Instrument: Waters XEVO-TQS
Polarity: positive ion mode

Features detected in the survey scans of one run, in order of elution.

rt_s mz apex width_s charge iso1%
340 234.034 9.1e6 49 - -
340 233.970 8.7e6 45 - -
340 177.681 8.6e6 122 - -
340 234.226 8.4e6 39 - -
340 171.149 6.4e6 94 - -
340 234.418 5.1e6 8 - -
340 74.382 4.7e6 39 - -
340 146.366 4.5e6 92 - -
340 238.836 4.2e6 67 - -
340 150.144 4.2e6 35 - -
340 234.866 4.1e6 18 - -
342 219.434 2.4e7 6 - -
342 219.177 2.3e7 8 - -
342 218.921 2.2e7 8 - -
342 219.305 2.1e7 8 - -
342 218.857 1.9e7 8 - -
342 218.793 1.9e7 8 - -
342 219.498 1.3e7 8 - -
342 233.842 1.0e7 27 - -
342 177.873 1.0e7 100 - -
342 233.778 9.1e6 37 - -
342 234.098 9.0e6 27 - -
342 264.898 8.8e6 6 - -
342 233.906 8.1e6 51 - -
342 234.290 8.0e6 29 - -
342 234.162 8.0e6 49 - -
342 279.690 7.2e6 82 - -
342 265.091 6.5e6 8 - -
342 264.834 6.0e6 8 - -
342 234.354 5.8e6 18 - -
342 235.378 4.9e6 35 - -
342 227.438 4.6e6 24 - -
342 117.867 4.4e6 33 - -
344 144.701 5.4e7 88 - -
344 145.213 4.5e7 88 - -
344 219.113 2.2e7 8 - -
344 219.049 2.1e7 8 - -
344 219.241 2.1e7 8 - -
344 219.369 1.9e7 8 - -
344 218.985 1.8e7 10 - -
344 218.665 9.5e6 8 - -
344 233.585 6.4e6 61 - -
344 227.502 5.0e6 27 - -
344 150.208 4.3e6 22 - -
344 161.031 3.7e6 24 - -
346 144.893 5.6e7 88 - -
346 145.149 5.6e7 84 - -
346 144.445 3.5e7 88 - -
346 147.134 2.7e7 82 - -
346 233.714 7.8e6 71 - -
346 74.318 7.7e6 51 - -
346 171.085 5.2e6 67 - -
346 68.810 4.9e6 96 - -
346 238.964 4.9e6 31 - -
346 170.893 4.7e6 33 - -
346 69.194 4.3e6 37 - -
346 148.031 4.2e6 14 - -
346 117.803 3.8e6 16 - -
346 195.035 3.3e6 16 - -
348 144.829 5.8e7 88 - -
348 145.021 5.5e7 88 - -
348 144.573 4.8e7 88 - -
348 146.814 2.8e7 82 - -
348 147.006 2.6e7 90 - -
348 146.494 2.3e7 80 - -
348 147.326 1.4e7 77 - -
348 100.320 1.3e7 94 - -
348 147.390 7.4e6 69 - -
348 328.355 5.1e6 12 - -
348 171.021 4.7e6 100 - -
348 327.907 4.7e6 14 - -
348 170.765 4.2e6 96 - -
348 328.163 4.2e6 12 - -
348 328.099 4.2e6 16 - -
348 170.701 4.1e6 27 - -
348 239.413 3.9e6 18 - -
348 239.221 3.7e6 14 - -
348 235.314 3.2e6 8 - -
350 144.957 5.5e7 88 - -
350 144.637 5.2e7 90 - -
350 343.530 1.7e7 8 - -
350 99.615 1.1e7 82 - -
350 279.498 1.0e7 116 - -
350 235.635 9.4e6 84 - -
350 178.321 9.0e6 120 - -
350 74.062 7.9e6 98 - -
350 233.649 7.2e6 65 - -
350 217.320 6.7e6 43 - -
350 235.571 5.9e6 90 - -
350 233.393 5.4e6 29 - -
350 128.883 5.1e6 27 - -
350 170.829 5.0e6 20 - -
350 149.952 3.9e6 43 - -
350 182.356 3.5e6 29 - -
350 101.024 3.4e6 22 - -
352 100.064 1.6e7 80 - -
352 99.935 1.6e7 84 - -
352 99.743 1.5e7 61 - -
352 146.430 1.4e7 92 - -
352 99.551 8.0e6 69 - -
